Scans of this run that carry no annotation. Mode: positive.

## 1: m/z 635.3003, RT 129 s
large [>25%]:
244.129,244.165,341.180
small [<25%]:
136.076,147.076,181.097,195.111,215.139,245.095,245.129,267.116,300.134,328.164,342.184,391.233,392.161,393.163,571.320

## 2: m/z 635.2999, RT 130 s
large [>25%]:
244.129,328.165,341.181
small [<25%]:
129.103,136.075,147.076,181.097,203.116,215.139,244.165,245.094,245.131,267.116,292.130,342.186,391.230,392.163,571.323

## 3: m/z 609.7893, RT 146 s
large [>25%]:
215.139,244.165
small [<25%]:
129.103,147.113,167.082,169.134,196.061,213.087,216.143,217.133,226.154,245.129,245.169,259.075,277.085,292.128,338.134,488.286

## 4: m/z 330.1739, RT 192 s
large [>25%]:
120.081,141.102,143.118,169.096,171.113,217.134,245.116
small [<25%]:
84.045,110.070,130.053,130.059,148.060,169.133,197.129,218.135,227.104,246.119,268.164

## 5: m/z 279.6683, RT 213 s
large [>25%]:
120.082,171.150,182.118
small [<25%]:
98.059,103.055,110.072,121.084,126.055,135.106,155.119,166.084,180.104,183.121,195.114,197.129,199.143,201.128,263.139

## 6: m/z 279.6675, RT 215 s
large [>25%]:
120.081,171.149,199.144
small [<25%]:
98.062,103.055,118.070,121.084,126.057,130.067,141.103,144.082,166.087,167.118,180.102,182.117,195.113,197.131,263.138

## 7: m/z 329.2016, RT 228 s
large [>25%]:
120.082,171.149,199.144,263.139
small [<25%]:
98.060,103.055,121.085,126.055,153.142,169.134,172.153,182.120,197.130,200.146,264.142,280.202,296.195,298.213

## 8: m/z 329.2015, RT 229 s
large [>25%]:
120.081,171.149,199.143
small [<25%]:
86.095,103.055,166.087,167.116,169.134,172.153,181.135,195.111,197.128,200.146,252.202,263.138,264.143,280.203,298.210

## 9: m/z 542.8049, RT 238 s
large [>25%]:
169.134,197.128,230.114,263.139,360.192
small [<25%]:
116.072,119.082,183.148,199.109,212.104,213.088,229.155,254.092,264.141,296.196,298.178,331.162,361.194

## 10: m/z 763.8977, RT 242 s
large [>25%]:
244.129
small [<25%]:
147.077,183.148,211.146,217.133,227.104,229.155,230.113,245.131,263.139,282.107,326.205,337.224,357.212,360.190,365.217,609.339,656.322

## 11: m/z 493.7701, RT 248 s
large [>25%]:
116.071,136.076,155.082,183.149,217.132,235.144,240.169,245.128,252.135,337.222,365.217,399.201
small [<25%]:
120.081,127.086,156.084,229.156,263.138,338.226

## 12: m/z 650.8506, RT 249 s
large [>25%]:
155.083,173.128,183.150,201.123,229.153,230.114,337.222
small [<25%]:
211.144,213.085,217.132,244.128,245.128,263.140,300.191,310.208,326.206,360.191,365.217

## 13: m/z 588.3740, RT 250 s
large [>25%]:
183.149,211.144,376.223
small [<25%]:
116.070,126.057,184.151,185.165,212.146,213.160,217.132,229.154,245.126,263.139,279.170,296.100,310.211,326.204,377.223

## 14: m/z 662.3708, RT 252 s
large [>25%]:
183.150,229.156,230.115,244.129,245.114,263.140,360.194,397.245
small [<25%]:
197.130,201.122,213.126,215.140,246.117,296.198,298.175,326.208,455.268,496.313

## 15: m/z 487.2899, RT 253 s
large [>25%]:
132.080,169.133,188.143,197.129,215.138,229.134,245.163,263.138,273.159,374.206
small [<25%]:
226.117,230.114,257.128,259.123,264.139,296.196,356.173,360.187

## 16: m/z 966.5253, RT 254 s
large [>25%]:
360.191
small [<25%]:
169.133,197.129,229.155,263.138,264.140,326.206,361.193,362.198,381.213,409.207,410.210,459.259,480.280,508.275,509.277,607.344,608.347

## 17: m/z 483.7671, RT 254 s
large [>25%]:
169.133,197.128,263.138,296.196,310.139,360.190,395.264
small [<25%]:
116.070,120.081,140.070,183.149,215.137,264.141,292.128,297.197,381.209,393.250,409.205

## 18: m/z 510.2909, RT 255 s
large [>25%]:
110.071,116.071,157.097,229.157,254.145,282.143
small [<25%]:
120.080,129.103,155.085,169.131,183.149,268.069,283.127,284.124,310.115,335.148,351.196,403.183

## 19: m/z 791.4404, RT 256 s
large [>25%]:
244.128,352.200
small [<25%]:
147.076,169.133,183.149,229.153,245.132,324.205,326.207,353.201,360.189,415.216,440.249,449.252,450.257,548.322,549.319,791.440

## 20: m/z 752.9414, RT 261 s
large [>25%]:
263.138,360.192,361.195
small [<25%]:
169.133,183.148,195.112,197.128,211.144,229.153,264.141,296.197,308.196,326.211,362.198,459.259,537.300,638.348,751.430

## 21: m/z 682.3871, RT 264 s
large [>25%]:
263.138,340.162,360.191
small [<25%]:
169.134,173.128,183.149,197.128,211.144,226.118,229.153,230.114,264.142,296.197,308.198,361.194,453.244,638.348,653.358

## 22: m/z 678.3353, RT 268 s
large [>25%]:
183.149,211.144,325.139,326.207,353.134
small [<25%]:
116.071,184.153,212.145,229.154,240.052,258.062,261.123,263.137,326.143,354.136,360.191,450.187,563.270

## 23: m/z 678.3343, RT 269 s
large [>25%]:
183.149,211.144,325.140,353.135
small [<25%]:
116.070,184.151,212.146,229.154,240.050,258.063,263.136,326.142,326.207,327.212,354.137,450.187,563.272,564.274

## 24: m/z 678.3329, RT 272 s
large [>25%]:
183.149,211.144,325.140,353.135
small [<25%]:
116.070,184.152,212.147,229.154,240.050,258.061,326.143,326.207,327.207,354.138,450.187,451.190,535.278,563.274

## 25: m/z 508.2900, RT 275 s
large [>25%]:
252.149,253.152,365.232,508.291
small [<25%]:
110.070,116.071,129.106,156.102,183.150,197.097,229.154,236.116,281.147,326.206,366.235,393.226,411.238,412.239

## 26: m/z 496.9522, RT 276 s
large [>25%]:
84.079,86.098,101.073,106.052,116.069,123.116,130.068,145.062,159.091,212.165,214.154,215.138,243.136,246.122,256.237,326.174,442.262,464.275

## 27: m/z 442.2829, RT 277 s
large [>25%]:
256.238,381.285
small [<25%]:
116.069,155.116,168.143,191.146,197.126,227.185,254.259,257.241,280.238,292.108,297.263,298.247,310.120,315.277,363.273,382.289

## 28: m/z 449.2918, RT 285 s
large [>25%]:
256.238,381.285
small [<25%]:
86.097,124.038,168.144,177.149,185.166,187.070,191.148,197.128,204.097,211.144,254.257,257.240,280.238,297.265,363.274,382.286

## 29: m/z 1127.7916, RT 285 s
large [>25%]:
130.065,159.092,328.110
small [<25%]:
136.074,160.095,169.044,183.113,187.084,198.088,217.064,245.060,252.135,286.119,300.116,329.111,441.192,561.250,771.349

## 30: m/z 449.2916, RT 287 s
large [>25%]:
188.142,256.238,381.284
small [<25%]:
86.097,105.068,120.082,168.147,170.043,179.118,191.144,233.162,254.260,255.260,257.242,280.236,363.275,382.291,424.216

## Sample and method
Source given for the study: environmental samples
Acquired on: maXis
Preparation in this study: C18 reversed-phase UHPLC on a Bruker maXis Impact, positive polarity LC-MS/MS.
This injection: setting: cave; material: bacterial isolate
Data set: Cave Bacteria Metabolic Profiling
Repository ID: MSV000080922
